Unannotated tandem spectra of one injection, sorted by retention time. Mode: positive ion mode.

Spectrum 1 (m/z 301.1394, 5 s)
140.9984 [0.085]
148.0274 [0.151]
148.0381 [0.252]
148.0432 [0.103]
148.0482 [0.102]
148.0534 [0.091]
156.9931 [0.254]
159.0090 [0.078]
175.0037 [0.228]
202.9986 [0.102]
208.8812 [0.338]
218.9934 [0.335]
226.8917 [0.463]
236.8756 [0.516]
241.0688 [0.076]
254.8461 [0.175]
254.8861 [0.677]
255.0313 [0.078]
257.0443 [0.347]
273.0397 [0.095]
277.8618 [0.082]
301.1388 [1.000]

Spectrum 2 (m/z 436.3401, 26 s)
134.0464 [0.029]
147.1477 [0.031]
149.0220 [1.000]
167.0323 [0.160]
179.8067 [0.069]
199.2217 [0.062]
207.0562 [0.041]
244.1891 [0.053]
274.0199 [0.048]
298.1762 [0.060]
396.1419 [0.054]
421.2458 [0.069]
424.0092 [0.060]
430.1214 [0.073]
434.5175 [0.057]

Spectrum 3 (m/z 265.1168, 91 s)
122.0704 [0.028]
128.0695 [0.034]
162.0900 [0.047]
170.0798 [0.111]
188.0908 [0.060]
191.0801 [0.026]
191.1162 [0.041]
201.1004 [0.033]
203.0797 [0.035]
203.1162 [0.051]
204.0999 [0.027]
205.0953 [0.114]
219.1106 [0.101]
220.0949 [0.027]
221.1264 [0.047]
229.0950 [0.027]
247.0695 [0.049]
247.1054 [0.276]
247.1418 [0.042]
248.0896 [0.029]
248.1259 [0.028]
265.1144 [1.000]

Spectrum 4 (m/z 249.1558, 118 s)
163.0852 [0.045]
164.0934 [0.027]
186.1264 [0.040]
188.0934 [0.040]
188.1419 [0.053]
189.1007 [0.216]
202.1210 [0.025]
203.1162 [0.231]
203.1523 [0.025]
205.1318 [0.080]
214.1209 [0.095]
217.0953 [0.066]
231.0746 [0.025]
231.1109 [0.214]
231.1473 [0.726]
249.1544 [1.000]

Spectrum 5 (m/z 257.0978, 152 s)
123.0795 [0.043]
133.0637 [0.039]
137.0587 [0.030]
137.0954 [0.028]
151.0742 [0.068]
154.1213 [0.037]
165.0534 [0.028]
165.0900 [0.052]
173.0950 [0.048]
179.0693 [0.056]
193.0847 [0.062]
196.1320 [0.061]
197.0797 [0.033]
197.1273 [0.043]
198.1111 [0.056]
211.0952 [0.040]
211.1221 [0.029]
211.1419 [0.067]
221.0792 [0.041]
239.0891 [0.038]
239.1377 [0.028]
257.0982 [1.000]

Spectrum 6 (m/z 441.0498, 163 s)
223.1059 [0.017]
226.0692 [0.017]
227.1015 [0.010]
240.0851 [0.010]
241.1164 [0.017]
251.1010 [0.010]
253.1163 [0.022]
258.0954 [0.020]
267.1319 [0.013]
271.0909 [0.026]
283.1267 [0.293]
285.1423 [0.158]
297.1423 [0.018]
299.1214 [0.030]
313.1371 [0.059]
314.1451 [0.021]
359.1094 [0.011]
377.1173 [0.014]
405.1164 [0.016]
423.1307 [0.021]
423.1722 [0.010]
441.0488 [1.000]

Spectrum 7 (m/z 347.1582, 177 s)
215.1238 [0.049]
241.0952 [0.119]
242.1030 [0.044]
255.1113 [0.031]
283.1060 [0.039]
287.1373 [0.041]
315.1315 [1.000]
347.1605 [0.638]

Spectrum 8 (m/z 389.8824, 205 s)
217.9568 [0.029]
245.9516 [0.699]
295.0785 [0.020]
309.0955 [0.028]
309.1309 [0.021]
327.1049 [0.029]
337.1256 [0.046]
349.0880 [0.024]
349.1241 [0.027]
355.0998 [0.042]
355.1362 [0.059]
372.1431 [0.028]
372.8551 [1.000]
373.1115 [0.026]
389.8819 [0.068]

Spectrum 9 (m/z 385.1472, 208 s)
205.0848 [0.277]
229.0840 [0.271]
243.0994 [0.375]
247.0947 [0.377]
261.1098 [0.449]
275.0892 [0.275]
275.1261 [0.324]
289.1046 [0.555]
293.0977 [0.283]
303.1206 [0.509]
307.1132 [0.400]
317.0992 [0.264]
321.0945 [0.271]
321.1297 [0.511]
331.1152 [0.329]
335.1080 [0.290]
339.1394 [0.279]
349.1248 [0.651]
367.0977 [0.304]
367.1330 [0.525]
368.1345 [0.332]
385.1417 [1.000]

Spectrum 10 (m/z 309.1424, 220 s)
120.0799 [0.919]
130.0639 [0.116]
161.0948 [0.114]
163.0739 [0.136]
175.0852 [0.252]
180.1004 [1.000]
189.0894 [0.157]
200.0689 [0.265]
203.1049 [0.205]
217.0955 [0.115]
217.1206 [0.140]
231.0995 [0.166]
235.1060 [0.239]
245.1143 [0.187]
249.1216 [0.457]
260.0895 [0.259]
263.1231 [0.145]
273.1085 [0.132]
277.1157 [0.314]
291.1197 [0.176]
291.1359 [0.172]
309.1453 [0.777]

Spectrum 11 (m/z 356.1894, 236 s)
161.0797 [0.435]
189.0891 [0.225]
215.1050 [0.231]
233.1152 [0.274]
257.1154 [0.226]
261.1100 [0.263]
275.1254 [0.508]
278.0994 [0.368]
279.1200 [0.235]
293.0998 [0.356]
293.1360 [0.364]
296.1096 [0.269]
303.1202 [0.514]
306.0940 [0.286]
321.0951 [0.330]
321.1306 [1.000]
324.1049 [0.483]
324.1412 [0.291]
338.1200 [0.493]
338.1550 [0.417]
339.1053 [0.358]
339.1412 [0.898]

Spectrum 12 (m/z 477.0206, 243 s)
150.0664 [0.121]
169.0302 [0.031]
276.9698 [0.962]
293.1152 [0.029]
353.1358 [0.037]
367.1518 [0.032]
381.1308 [0.035]
399.1427 [0.047]
413.1572 [0.044]
413.1934 [0.031]
417.1536 [0.040]
431.1313 [0.044]
431.1682 [0.062]
436.1603 [0.028]
441.1145 [0.028]
441.1521 [0.064]
445.1588 [0.056]
445.1924 [0.032]
459.1265 [0.085]
459.1656 [0.110]
459.2042 [0.053]
477.0195 [1.000]

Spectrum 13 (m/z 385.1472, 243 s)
201.0897 [0.561]
205.0846 [0.457]
215.1051 [0.502]
229.0841 [0.456]
243.0997 [0.588]
247.0948 [0.705]
261.1102 [0.920]
271.0938 [0.475]
275.0893 [0.471]
275.1259 [0.568]
289.1049 [1.000]
293.1358 [0.461]
303.1208 [0.634]
307.1138 [0.934]
317.0992 [0.500]
321.1303 [0.931]
335.1091 [0.800]
349.1250 [0.901]
350.1294 [0.564]
367.1340 [0.804]
368.1370 [0.547]
385.1431 [0.981]

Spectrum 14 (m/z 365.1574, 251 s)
199.1101 [0.290]
213.0893 [0.293]
215.1047 [0.297]
227.1047 [0.327]
231.0995 [0.327]
241.1203 [0.328]
245.1150 [0.288]
259.1304 [0.348]
269.1146 [0.312]
273.1092 [0.337]
273.1459 [0.294]
283.1307 [0.325]
287.0881 [0.272]
287.1244 [0.378]
301.1408 [0.649]
319.1139 [0.352]
319.1496 [0.472]
329.1348 [0.486]
333.1450 [0.416]
347.1075 [0.386]
347.1440 [0.669]
365.1570 [1.000]

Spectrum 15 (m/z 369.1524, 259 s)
173.0947 [0.377]
203.1049 [0.354]
217.0843 [0.326]
217.1205 [0.327]
227.1046 [0.287]
231.0995 [0.429]
245.1152 [0.589]
259.0945 [0.346]
259.1307 [0.329]
263.1256 [0.396]
273.1100 [0.552]
277.1039 [0.349]
287.1255 [0.498]
291.1204 [0.639]
305.1357 [0.715]
309.0960 [0.371]
319.1138 [0.401]
323.1454 [0.410]
333.1306 [0.654]
337.0905 [0.727]
351.1399 [0.837]
369.1491 [1.000]

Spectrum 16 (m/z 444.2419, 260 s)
161.0795 [0.366]
303.1197 [0.147]
331.1154 [0.268]
335.1107 [0.136]
345.1305 [0.189]
345.1669 [0.134]
349.1254 [0.311]
359.1094 [0.163]
363.1409 [0.338]
367.1354 [0.150]
377.1202 [0.308]
381.1517 [0.319]
391.1358 [0.378]
391.1717 [0.215]
395.1310 [0.283]
403.1349 [0.284]
403.1710 [0.122]
409.1104 [0.172]
409.1465 [0.727]
409.1822 [0.267]
427.1565 [0.387]
444.2378 [1.000]

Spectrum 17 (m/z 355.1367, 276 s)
175.0738 [0.325]
189.0896 [0.501]
203.1051 [0.472]
217.0844 [0.549]
231.0997 [0.722]
235.0946 [0.408]
245.1148 [0.350]
249.1099 [0.492]
259.0943 [0.581]
259.1304 [0.345]
263.0892 [0.357]
263.1251 [0.330]
277.1046 [0.811]
291.1199 [0.645]
295.1130 [0.351]
305.0993 [0.541]
309.1302 [0.533]
319.1152 [0.558]
319.1508 [0.368]
337.1248 [0.756]
337.1613 [0.405]
355.1326 [1.000]

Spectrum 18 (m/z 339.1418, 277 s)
173.0947 [0.247]
187.0736 [0.186]
187.1101 [0.224]
191.1052 [0.192]
201.0894 [0.244]
205.1205 [0.178]
215.1050 [0.373]
219.0998 [0.286]
229.1204 [0.181]
233.1152 [0.344]
243.0993 [0.232]
247.0941 [0.220]
247.1308 [0.218]
261.1100 [0.434]
275.1252 [0.411]
279.1196 [0.321]
289.1039 [0.215]
293.1357 [0.370]
303.1200 [0.285]
321.1304 [0.553]
321.1655 [0.250]
339.1391 [1.000]

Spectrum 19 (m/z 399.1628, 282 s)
215.1050 [0.624]
233.1151 [0.586]
243.0995 [0.642]
247.0949 [0.613]
257.1149 [0.585]
261.1100 [0.812]
271.0943 [0.587]
275.1252 [0.914]
285.1096 [0.624]
289.1049 [0.615]
303.1200 [1.000]
307.1147 [0.765]
317.1349 [0.616]
321.1299 [0.913]
331.1149 [0.664]
335.1451 [0.818]
349.1251 [0.988]
363.1394 [0.791]
364.1440 [0.679]
381.1496 [0.993]
382.1543 [0.631]
399.1584 [0.807]

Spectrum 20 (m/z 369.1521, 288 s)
203.1049 [0.383]
213.0892 [0.252]
217.1205 [0.277]
231.0997 [0.356]
245.1153 [0.524]
259.0943 [0.307]
259.1309 [0.260]
263.1256 [0.315]
273.1100 [0.487]
277.1043 [0.257]
277.1407 [0.250]
287.1254 [0.309]
291.1199 [0.621]
305.1353 [0.494]
309.1295 [0.298]
309.1859 [0.306]
319.1146 [0.405]
323.1454 [0.387]
333.1307 [0.405]
337.1242 [0.341]
351.1397 [0.633]
369.1493 [1.000]

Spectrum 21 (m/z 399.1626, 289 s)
215.1048 [0.448]
243.0992 [0.653]
257.1150 [0.596]
261.1102 [0.621]
275.1258 [0.758]
285.1104 [0.426]
289.1049 [0.599]
303.1205 [0.911]
307.1136 [0.438]
317.1354 [0.480]
321.0948 [0.480]
321.1303 [0.914]
331.1155 [0.536]
335.1452 [0.697]
339.1399 [0.460]
349.1258 [0.749]
363.1407 [0.717]
364.1438 [0.503]
367.1348 [0.448]
381.1506 [1.000]
382.1535 [0.545]
399.1593 [0.686]

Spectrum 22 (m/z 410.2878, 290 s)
252.1571 [0.039]
287.1256 [0.039]
301.1408 [0.039]
315.1201 [0.059]
329.1361 [0.073]
329.1717 [0.033]
333.1296 [0.035]
343.1154 [0.033]
347.1457 [0.075]
357.1309 [0.054]
357.1666 [0.040]
360.1434 [0.039]
375.1409 [0.175]
375.1771 [0.087]
378.1147 [0.034]
378.1510 [0.075]
392.1345 [0.050]
392.1690 [0.108]
392.2774 [0.052]
393.1515 [0.157]
393.1873 [0.057]
410.2871 [1.000]

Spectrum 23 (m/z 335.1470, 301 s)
171.1151 [0.110]
173.0946 [0.105]
187.1103 [0.143]
201.0893 [0.160]
201.1258 [0.108]
211.1100 [0.146]
215.1051 [0.196]
229.0843 [0.121]
229.1204 [0.285]
243.0991 [0.121]
243.1360 [0.186]
247.1299 [0.107]
257.1145 [0.259]
271.1306 [0.267]
275.1250 [0.233]
289.1409 [0.369]
299.1254 [0.177]
299.1617 [0.143]
303.1189 [0.110]
317.1351 [0.429]
317.1706 [0.190]
335.1434 [1.000]

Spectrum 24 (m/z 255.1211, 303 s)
121.0639 [0.353]
121.1003 [0.120]
131.0844 [0.080]
135.0794 [0.722]
139.0742 [0.081]
148.0357 [0.080]
149.0585 [0.743]
149.0948 [0.219]
163.0740 [0.673]
177.0896 [0.421]
177.1261 [0.078]
181.0845 [0.432]
191.0687 [0.180]
191.1052 [0.118]
195.0640 [0.075]
195.0999 [0.469]
205.0842 [0.200]
209.1154 [0.169]
219.0997 [0.085]
223.0947 [1.000]
237.1100 [0.181]
255.1189 [0.588]

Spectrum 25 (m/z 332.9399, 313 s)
220.9816 [0.128]
222.9795 [0.128]
269.1513 [0.024]
287.1252 [0.028]
287.1617 [0.022]
289.8975 [0.038]
301.1159 [0.027]
301.8972 [1.000]
315.1561 [0.048]
332.9392 [0.069]

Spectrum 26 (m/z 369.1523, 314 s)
189.0892 [0.290]
203.1050 [0.345]
217.0844 [0.288]
217.1204 [0.369]
231.0997 [0.499]
245.1152 [0.476]
249.1101 [0.321]
259.0946 [0.310]
259.1304 [0.335]
263.1257 [0.307]
273.1099 [0.535]
277.1046 [0.344]
291.1201 [0.730]
301.1048 [0.268]
305.1357 [0.439]
309.1284 [0.315]
319.1150 [0.435]
323.1453 [0.355]
333.1301 [0.347]
337.1248 [0.420]
351.1403 [0.591]
369.1482 [1.000]

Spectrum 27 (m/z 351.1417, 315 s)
187.1102 [0.146]
199.1099 [0.149]
203.1051 [0.137]
213.0892 [0.135]
217.1203 [0.148]
227.1048 [0.165]
231.0997 [0.201]
231.1358 [0.146]
245.1149 [0.244]
259.1304 [0.188]
273.1098 [0.316]
273.1463 [0.159]
287.1252 [0.175]
287.1618 [0.211]
291.1194 [0.227]
305.1354 [0.242]
315.1200 [0.156]
315.1562 [0.213]
319.1143 [0.144]
333.1300 [0.327]
333.1665 [0.360]
351.1386 [1.000]

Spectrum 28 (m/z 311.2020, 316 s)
145.1001 [0.087]
163.0740 [0.082]
173.0947 [0.109]
177.0898 [0.095]
187.1103 [0.099]
191.1051 [0.111]
201.0894 [0.080]
205.0845 [0.084]
205.1207 [0.154]
215.1047 [0.094]
219.0999 [0.116]
233.0794 [0.088]
233.1153 [0.183]
237.1643 [0.088]
247.1307 [0.117]
251.1251 [0.117]
261.1100 [0.086]
265.1417 [0.104]
275.1253 [0.095]
279.1199 [0.100]
293.1358 [0.165]
311.2009 [1.000]

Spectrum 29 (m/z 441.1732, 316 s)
257.1153 [0.481]
285.1092 [0.593]
299.1255 [0.427]
303.1197 [0.604]
317.1357 [0.614]
327.1206 [0.547]
331.1148 [0.717]
345.1304 [0.895]
349.1247 [0.531]
359.1453 [0.564]
363.1398 [0.891]
373.1250 [0.527]
373.1617 [0.404]
377.1555 [0.604]
391.1357 [1.000]
405.1501 [0.661]
405.1842 [0.442]
406.1540 [0.476]
409.1457 [0.644]
423.1623 [0.868]
424.1646 [0.452]
441.1688 [0.978]

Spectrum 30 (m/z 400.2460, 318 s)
190.1574 [0.278]
245.1149 [0.076]
259.1303 [0.079]
273.1101 [0.063]
287.1251 [0.111]
305.1360 [0.127]
315.1215 [0.058]
319.1514 [0.131]
323.1095 [0.069]
323.1461 [0.081]
333.1308 [0.120]
337.1254 [0.078]
337.1615 [0.131]
347.1464 [0.112]
351.1417 [0.136]
359.1433 [0.164]
365.1199 [0.102]
365.1569 [0.328]
365.1938 [0.058]
383.1305 [0.094]
383.1674 [0.198]
400.2454 [1.000]

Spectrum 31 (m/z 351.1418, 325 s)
171.1155 [0.067]
199.1102 [0.064]
213.0894 [0.068]
217.1206 [0.074]
227.1049 [0.083]
231.0996 [0.088]
245.1151 [0.100]
255.1358 [0.060]
259.1304 [0.074]
273.1102 [0.111]
273.1461 [0.086]
287.1253 [0.092]
287.1619 [0.095]
291.1200 [0.097]
305.1357 [0.076]
315.1204 [0.068]
315.1564 [0.091]
319.1136 [0.071]
319.1495 [0.060]
333.1306 [0.123]
333.1663 [0.146]
351.1389 [1.000]

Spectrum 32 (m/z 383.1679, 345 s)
199.1100 [0.383]
203.1050 [0.337]
217.1205 [0.442]
227.1047 [0.443]
231.0999 [0.407]
245.1153 [0.650]
259.1308 [0.592]
263.1258 [0.375]
273.1098 [0.643]
277.1409 [0.338]
287.1255 [0.771]
291.1200 [0.496]
301.1404 [0.367]
305.1356 [0.889]
315.1199 [0.377]
319.1508 [0.552]
323.1455 [0.535]
333.1307 [0.714]
347.1454 [0.478]
351.1411 [0.514]
365.1552 [0.795]
383.1646 [1.000]

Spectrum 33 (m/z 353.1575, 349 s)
173.0949 [0.156]
187.1103 [0.173]
201.0891 [0.162]
205.1205 [0.151]
215.1049 [0.247]
229.1204 [0.207]
233.1155 [0.192]
243.0993 [0.163]
247.1304 [0.208]
257.1153 [0.185]
261.1095 [0.183]
275.1255 [0.329]
289.1413 [0.257]
293.1357 [0.248]
303.1198 [0.225]
307.1509 [0.218]
317.1358 [0.170]
317.1719 [0.132]
321.1299 [0.230]
335.1454 [0.286]
335.1816 [0.174]
353.1541 [1.000]

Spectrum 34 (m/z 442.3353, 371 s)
175.1314 [0.977]
233.1727 [0.462]
251.1829 [0.121]
287.1251 [0.078]
291.2139 [0.128]
315.1203 [0.080]
329.1357 [0.099]
333.1305 [0.108]
347.1463 [0.158]
361.1611 [0.107]
365.1564 [0.121]
375.1414 [0.128]
379.1721 [0.148]
389.1589 [0.103]
389.1899 [0.104]
393.1512 [0.219]
401.1539 [0.259]
401.1906 [0.102]
407.1666 [0.318]
407.2024 [0.161]
425.1768 [0.214]
425.3075 [1.000]

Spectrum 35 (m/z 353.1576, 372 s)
173.0948 [0.132]
187.1101 [0.115]
205.1204 [0.100]
215.1048 [0.186]
219.0998 [0.119]
229.1209 [0.143]
233.1155 [0.181]
243.1363 [0.111]
247.1312 [0.153]
257.1154 [0.135]
261.1101 [0.168]
275.1254 [0.223]
275.1620 [0.100]
289.1413 [0.119]
293.1358 [0.191]
303.1201 [0.154]
307.1512 [0.172]
317.1715 [0.107]
321.1305 [0.175]
335.1457 [0.211]
335.1811 [0.116]
353.1545 [1.000]

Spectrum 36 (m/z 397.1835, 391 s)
191.1051 [0.403]
217.1206 [0.478]
227.1052 [0.457]
231.0997 [0.460]
231.1364 [0.396]
241.1204 [0.476]
245.1149 [0.485]
255.1355 [0.400]
259.0944 [0.395]
259.1312 [0.689]
273.1464 [0.613]
287.1255 [0.663]
301.1412 [0.679]
305.1362 [0.639]
319.1510 [0.996]
333.1659 [0.494]
337.1609 [0.430]
347.1461 [1.000]
361.1596 [0.395]
365.1568 [0.603]
379.1708 [0.672]
397.1801 [0.905]

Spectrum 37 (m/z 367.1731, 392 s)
187.1103 [0.221]
201.0891 [0.207]
201.1255 [0.220]
215.1050 [0.251]
229.1203 [0.380]
233.1154 [0.227]
243.1361 [0.298]
247.1308 [0.298]
257.1152 [0.292]
261.1466 [0.260]
271.1310 [0.320]
275.1258 [0.324]
289.1411 [0.476]
303.1568 [0.293]
307.1509 [0.306]
317.1359 [0.356]
321.1665 [0.265]
331.1514 [0.263]
335.1456 [0.382]
349.1610 [0.492]
349.1979 [0.212]
367.1699 [1.000]

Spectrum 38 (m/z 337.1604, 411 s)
151.0742 [0.049]
171.1153 [0.046]
189.1261 [0.045]
199.1101 [0.043]
203.1051 [0.045]
213.1256 [0.044]
217.1207 [0.060]
231.1361 [0.065]
235.1310 [0.095]
245.1150 [0.061]
245.1517 [0.046]
259.1307 [0.085]
273.0976 [0.060]
273.1472 [0.042]
277.1411 [0.082]
287.1259 [0.058]
291.1571 [0.060]
301.1407 [0.042]
305.1350 [0.065]
319.1514 [0.106]
319.1872 [0.047]
337.1599 [1.000]

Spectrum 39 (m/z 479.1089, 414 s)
133.1002 [0.122]
143.0845 [0.115]
157.0999 [0.117]
211.1461 [0.130]
251.1236 [0.231]
341.1367 [0.095]
369.1313 [0.092]
383.1825 [0.107]
401.1573 [0.142]
401.1896 [0.117]
415.1725 [0.097]
419.1675 [0.091]
429.1528 [0.089]
429.1884 [0.124]
433.1830 [0.084]
433.2199 [0.088]
443.2031 [0.116]
447.1608 [0.185]
447.1981 [0.120]
461.1835 [0.163]
461.2119 [0.172]
479.1079 [1.000]

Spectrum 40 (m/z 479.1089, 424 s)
133.0999 [0.119]
143.0842 [0.112]
211.1464 [0.137]
341.1354 [0.144]
355.1518 [0.105]
369.1300 [0.104]
369.1672 [0.146]
383.1827 [0.126]
387.1763 [0.150]
401.1573 [0.142]
401.1935 [0.131]
411.1776 [0.123]
415.2086 [0.118]
419.1677 [0.143]
429.1513 [0.208]
429.1877 [0.204]
443.2031 [0.242]
447.1616 [0.241]
447.1988 [0.171]
461.1772 [0.177]
461.2136 [0.314]
479.1077 [1.000]

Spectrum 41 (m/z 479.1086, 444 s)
133.1002 [0.118]
145.1001 [0.090]
159.1154 [0.075]
177.0897 [0.088]
185.0946 [0.079]
211.1465 [0.140]
281.1155 [0.079]
327.1571 [0.076]
355.1874 [0.086]
369.1671 [0.075]
383.1828 [0.118]
401.1562 [0.101]
401.1934 [0.104]
419.1680 [0.092]
419.2051 [0.097]
429.1882 [0.110]
443.2032 [0.111]
447.1610 [0.132]
447.1976 [0.157]
461.1809 [0.113]
461.2144 [0.135]
479.1081 [1.000]

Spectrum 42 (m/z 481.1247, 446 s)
131.0845 [0.065]
133.1003 [0.074]
143.0514 [0.099]
143.0694 [0.081]
145.1002 [0.084]
147.0791 [0.062]
148.0365 [0.073]
155.0689 [0.049]
159.1153 [0.048]
171.1153 [0.062]
179.1055 [0.086]
185.1309 [0.056]
213.1621 [0.048]
287.1981 [0.095]
343.1512 [0.047]
385.1991 [0.048]
403.1724 [0.053]
417.1518 [0.047]
431.1679 [0.062]
445.2192 [0.057]
449.1778 [0.067]
481.1241 [1.000]

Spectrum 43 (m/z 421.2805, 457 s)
133.1001 [0.031]
142.0252 [0.064]
245.2243 [0.058]
262.2508 [1.000]
271.2804 [0.028]
280.2612 [0.171]
288.2874 [0.038]
289.2908 [0.138]
329.1710 [0.022]
343.1520 [0.025]
343.1874 [0.028]
360.2271 [0.057]
361.1621 [0.026]
371.1810 [0.023]
378.2376 [0.049]
385.1973 [0.022]
386.2423 [0.047]
389.1555 [0.029]
403.1720 [0.026]
403.2083 [0.048]
403.2700 [0.049]
421.2827 [0.050]

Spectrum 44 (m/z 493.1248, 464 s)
148.0277 [0.167]
148.0344 [0.271]
148.0417 [0.196]
148.0482 [0.159]
157.0995 [0.169]
173.0946 [0.159]
181.0843 [0.140]
211.1461 [0.161]
217.1200 [0.140]
397.1985 [0.185]
415.1719 [0.172]
415.2085 [0.208]
419.2033 [0.146]
443.1663 [0.164]
443.2023 [0.207]
457.1800 [0.141]
457.2184 [0.192]
461.1767 [0.329]
461.2135 [0.177]
475.1935 [0.154]
475.2290 [0.208]
493.1231 [1.000]

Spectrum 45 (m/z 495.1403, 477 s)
133.1000 [0.143]
135.0793 [0.086]
145.0999 [0.094]
147.0793 [0.133]
147.1155 [0.087]
148.0277 [0.094]
148.0343 [0.179]
148.0417 [0.124]
148.0482 [0.104]
159.1155 [0.097]
161.0945 [0.095]
169.0996 [0.084]
171.1155 [0.087]
173.0947 [0.083]
179.1053 [0.085]
187.0770 [0.136]
287.1985 [0.122]
431.1676 [0.083]
445.1815 [0.104]
463.1927 [0.099]
477.2122 [0.129]
495.1363 [1.000]

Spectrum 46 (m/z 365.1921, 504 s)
121.1001 [0.043]
133.1002 [0.052]
145.1000 [0.047]
148.0332 [0.041]
148.0404 [0.042]
157.0996 [0.042]
159.1152 [0.043]
171.1155 [0.046]
185.1313 [0.047]
227.1417 [0.051]
245.1522 [0.062]
255.1361 [0.057]
259.1672 [0.044]
273.1476 [0.057]
287.1612 [0.090]
305.1710 [0.062]
315.1566 [0.064]
319.1867 [0.068]
333.1671 [0.082]
347.1815 [0.104]
347.2173 [0.051]
365.1909 [1.000]

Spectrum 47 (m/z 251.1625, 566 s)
121.1003 [0.576]
123.1158 [0.287]
125.0586 [0.168]
131.0845 [0.235]
133.1002 [0.249]
135.0793 [0.180]
135.1158 [0.513]
137.0948 [0.177]
145.1001 [0.340]
148.0346 [0.200]
149.0948 [0.213]
159.1152 [0.201]
163.1106 [0.235]
173.1311 [0.294]
177.1624 [0.349]
191.1416 [0.171]
195.1727 [0.290]
201.1619 [0.355]
219.1722 [0.289]
223.1672 [0.211]
233.1512 [0.241]
251.1641 [1.000]

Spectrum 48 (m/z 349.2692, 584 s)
121.1003 [0.059]
123.0794 [0.046]
123.1158 [0.040]
133.0999 [0.046]
145.1000 [0.050]
147.1156 [0.045]
148.0270 [0.040]
148.0335 [0.058]
148.0408 [0.048]
148.0469 [0.038]
171.1152 [0.047]
173.1310 [0.044]
191.1052 [0.037]
271.2036 [0.057]
275.1987 [0.053]
289.1769 [0.037]
289.2141 [0.048]
299.1981 [0.050]
317.2081 [0.082]
331.2242 [0.097]
331.2604 [0.053]
349.2691 [1.000]

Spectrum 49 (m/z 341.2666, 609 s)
121.1002 [0.152]
123.1161 [0.140]
133.1004 [0.092]
135.1160 [0.147]
137.0949 [0.170]
147.1156 [0.098]
149.1310 [0.095]
155.1054 [0.288]
161.1312 [0.137]
163.1469 [0.102]
175.1467 [0.104]
179.1416 [0.203]
193.1576 [0.097]
245.2244 [0.164]
263.2347 [0.437]
273.2191 [0.134]
281.2443 [0.105]
291.2296 [0.853]
305.2455 [0.113]
309.2398 [0.335]
327.2508 [0.161]
341.2632 [1.000]

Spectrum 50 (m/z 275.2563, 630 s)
129.9984 [0.121]
147.0443 [0.096]
147.0514 [0.120]
148.0154 [0.265]
148.0217 [0.331]
148.0281 [0.578]
148.0343 [1.000]
148.0414 [0.703]
148.0476 [0.511]
148.0539 [0.326]
148.0717 [0.124]
148.0783 [0.229]
159.1150 [0.237]
172.9363 [0.215]
181.0633 [0.200]
221.1333 [0.234]
229.1929 [0.255]
257.8508 [0.276]
261.1998 [0.216]

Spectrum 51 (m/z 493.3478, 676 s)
197.0765 [0.006]
221.1526 [0.006]
252.8988 [0.005]
325.1665 [0.006]
383.3264 [0.006]
425.2119 [0.006]
433.3272 [0.010]
452.3167 [0.008]
454.8022 [0.006]
475.3725 [0.007]
493.3472 [1.000]

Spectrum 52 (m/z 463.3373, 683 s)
376.0350 [0.006]
392.4358 [0.005]
397.8222 [0.006]
413.9182 [0.005]
419.3470 [0.009]
453.8081 [0.005]
463.3358 [1.000]

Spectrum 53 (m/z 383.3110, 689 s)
126.9133 [0.007]
158.8863 [0.007]
224.7806 [0.013]
236.0846 [0.013]
320.6934 [0.013]
324.3166 [0.013]
344.3682 [0.013]
351.9905 [0.013]
376.0113 [0.014]
383.3105 [1.000]

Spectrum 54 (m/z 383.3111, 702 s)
142.1527 [0.014]
148.0201 [0.036]
148.0261 [0.064]
148.0318 [0.062]
148.0385 [0.088]
148.0445 [0.055]
148.0505 [0.045]
148.0565 [0.030]
148.0737 [0.013]
192.0229 [0.031]
197.0190 [0.022]
204.1225 [0.023]
243.2788 [0.025]
310.7360 [0.025]
316.2502 [0.026]
383.3103 [1.000]

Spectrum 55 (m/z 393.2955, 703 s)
185.9062 [0.032]
232.0748 [0.046]
249.2442 [0.055]
303.9872 [0.059]
393.2946 [1.000]

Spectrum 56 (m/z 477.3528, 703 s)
148.0172 [0.014]
148.0237 [0.018]
148.0293 [0.016]
148.0354 [0.039]
148.0421 [0.023]
148.0479 [0.021]
148.0539 [0.014]
235.0499 [0.027]
236.0527 [0.025]
250.1759 [0.013]
291.1121 [0.094]
292.1155 [0.121]
347.1741 [0.189]
348.1777 [0.467]
370.8105 [0.010]
377.7949 [0.010]
403.2370 [0.052]
404.2399 [0.304]
404.2719 [0.013]
445.2660 [0.014]
460.3025 [0.288]
477.3517 [1.000]

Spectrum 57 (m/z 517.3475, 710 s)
130.9723 [0.011]
144.9776 [0.011]
198.8607 [0.020]
207.7780 [0.022]
244.0353 [0.037]
293.8257 [0.021]
326.3395 [0.023]
330.1611 [0.022]
367.8791 [0.022]
387.0732 [0.022]
418.1297 [0.025]
419.3472 [0.026]
439.9388 [0.025]
494.5767 [0.023]
515.7786 [0.022]
517.3466 [1.000]

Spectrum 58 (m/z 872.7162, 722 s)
309.2763 [1.000]
872.7142 [0.149]

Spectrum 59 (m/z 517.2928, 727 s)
148.0195 [0.005]
148.0263 [0.008]
148.0324 [0.010]
148.0399 [0.011]
148.0463 [0.007]
148.0533 [0.005]
175.9734 [0.033]
193.9838 [0.012]
217.0001 [0.017]
244.0355 [0.127]
285.0617 [0.011]
311.0897 [0.013]
312.0978 [0.017]
517.2921 [1.000]

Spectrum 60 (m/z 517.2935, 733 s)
175.9737 [0.024]
188.9561 [0.008]
193.9838 [0.010]
216.9997 [0.027]
244.0355 [0.104]
285.0613 [0.017]
312.0977 [0.015]
354.6971 [0.005]
517.2922 [1.000]

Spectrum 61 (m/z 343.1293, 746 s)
127.8799 [0.164]
145.1173 [0.170]
236.1518 [0.332]
308.1623 [0.354]
323.1948 [0.338]
343.1282 [1.000]

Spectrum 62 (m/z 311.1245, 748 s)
141.1165 [0.070]
142.0106 [0.064]
142.9372 [0.542]
190.2247 [0.122]
210.1794 [0.088]
242.1385 [0.130]
264.7399 [0.140]
281.2209 [0.120]
311.1241 [1.000]

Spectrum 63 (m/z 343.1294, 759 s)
138.0399 [0.150]
157.8511 [0.190]
214.0004 [0.284]
221.0093 [0.280]
226.9074 [0.303]
251.9284 [0.199]
282.8779 [0.189]
298.9004 [0.168]
302.0757 [0.334]
306.7276 [0.311]
325.8319 [0.301]
343.1294 [1.000]

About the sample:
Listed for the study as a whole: Synechococcus, environmental samples
Acquired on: Orbitrap Fusion
Preparation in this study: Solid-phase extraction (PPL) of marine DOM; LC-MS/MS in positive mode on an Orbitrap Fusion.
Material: marine DOM (PPL extract)
Method: positive mode MS2, Orbitrap Fusion
Study: DOM Interlab-LCMS 2021 - lab20
